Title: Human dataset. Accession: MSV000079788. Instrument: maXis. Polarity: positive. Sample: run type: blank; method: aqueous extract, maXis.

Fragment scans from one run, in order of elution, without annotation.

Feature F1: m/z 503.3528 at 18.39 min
strong (>30%): 503.353
medium (5-30%): 315.196 144.077 345.237 325.961 146.093 135.022 321.145 260.141 464.729 303.031 201.005 459.687 441.306 109.101 444.213 145.105 383.092 185.108 289.166 137.901 227.014 275.180 344.170 344.218 216.105 387.223 481.726

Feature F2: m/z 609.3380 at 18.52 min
strong (>30%): 609.340
medium (5-30%): 343.219 102.067 335.131 137.102 333.240 101.070 321.241 253.946 238.002 350.278 348.083
weak (<5%): 439.203 113.977 351.239 374.880 141.051 198.866 246.176 313.205 329.235 139.082 287.175 301.141 331.233 224.108 345.200 519.283

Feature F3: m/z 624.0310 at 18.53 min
strong (>30%): 622.029
medium (5-30%): 540.005
weak (<5%): 477.990 558.016 393.970 475.993 624.034 415.974 331.956 351.958

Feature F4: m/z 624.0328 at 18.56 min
strong (>30%): 622.030
medium (5-30%): 540.005 477.988
weak (<5%): 558.016 455.986 393.969 475.994 413.978 624.034 541.006 415.972

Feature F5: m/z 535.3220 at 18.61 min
strong (>30%): 535.321
medium (5-30%): 184.897 137.176 323.261 182.913 361.418 138.928 286.943 213.053 349.152 199.102 293.209 302.893 170.964 337.229 277.086 253.886 302.806 195.003 308.987 341.194 363.075 431.250 341.241 533.373 283.013 371.222 227.021

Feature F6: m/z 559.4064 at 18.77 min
strong (>30%): 559.408
medium (5-30%): 557.264 162.049 213.134 329.165 312.153 327.228 453.085 422.149 149.132 247.809 449.373 474.677 503.396 343.259 405.146 178.996 275.103 118.082 321.231 394.297 371.254 347.321 307.106 184.976 284.811 523.346 229.993

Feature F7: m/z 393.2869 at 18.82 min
strong (>30%): 393.288
medium (5-30%): 281.163 349.234 174.986 149.022 282.172 165.019 134.092 113.064 277.185 296.351 155.033 54.928 155.112 173.007 184.985 188.999 157.992 167.035 217.023 280.015 135.981 185.006 357.264 137.128 273.132 158.993 128.976

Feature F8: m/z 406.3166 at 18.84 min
strong (>30%): 360.316 406.316
medium (5-30%): 361.319 184.884 175.030 359.291 345.028 125.960 273.059 160.029 220.097 404.308 299.163 158.995 293.885 161.125 213.030 362.322 323.156 325.084 171.126 290.135 342.202 281.162 360.166 163.068 219.207 169.047

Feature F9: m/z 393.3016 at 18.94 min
strong (>30%): 393.304 134.095
medium (5-30%): 281.175 149.024 322.256 184.891 349.237 205.072 101.075 324.263 280.734 282.183 106.067 194.068 109.106 107.067 110.956 97.104 186.061 391.204 158.020 276.180 95.101 183.118 347.202 259.129 354.256 199.000

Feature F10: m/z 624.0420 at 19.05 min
strong (>30%): 622.037
medium (5-30%): 540.011 477.996
weak (<5%): 624.042 558.019 393.972 455.994 475.999 413.980 415.978 541.012

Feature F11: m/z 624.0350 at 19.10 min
strong (>30%): 622.031
medium (5-30%): 540.007 477.989
weak (<5%): 558.017 475.994 413.978 393.972 455.988 331.955 624.036 541.005 351.963

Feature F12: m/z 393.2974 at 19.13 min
strong (>30%): 393.296
medium (5-30%): 281.174 184.887 391.208
weak (<5%): 149.024 251.809 145.012 135.105 118.992 152.989 150.975 207.153 323.259 252.747 155.141 311.084 126.967 217.082 271.093 184.992 295.091 391.312 111.042 206.998 229.114 213.120 209.034 219.016

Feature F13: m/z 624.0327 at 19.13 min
strong (>30%): 622.030
medium (5-30%): 540.006
weak (<5%): 558.016 477.989 393.970 475.991 624.031 331.952 541.011 455.987 415.971

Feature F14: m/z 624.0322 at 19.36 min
strong (>30%): 622.028
medium (5-30%): 540.004 558.014 477.989
weak (<5%): 393.971 475.993 624.032 455.987 541.006 413.977 289.941 331.953

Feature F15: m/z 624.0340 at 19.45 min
strong (>30%): 622.029
medium (5-30%): 540.005 477.989
weak (<5%): 558.014 393.970 475.993 624.031 455.986 413.976 415.972 331.953

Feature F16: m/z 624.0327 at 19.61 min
strong (>30%): 622.029
medium (5-30%): 540.006
weak (<5%): 477.988 475.993 558.015 455.987 393.971 624.032 413.979

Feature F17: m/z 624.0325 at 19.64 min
strong (>30%): 622.029
medium (5-30%): 540.004 558.015
weak (<5%): 477.990 475.992 393.970 455.987 415.969 331.952 624.033 541.006

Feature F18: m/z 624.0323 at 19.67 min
strong (>30%): 622.029
medium (5-30%): 540.006 477.989
weak (<5%): 393.969 558.015 475.993 455.986 624.032 331.952
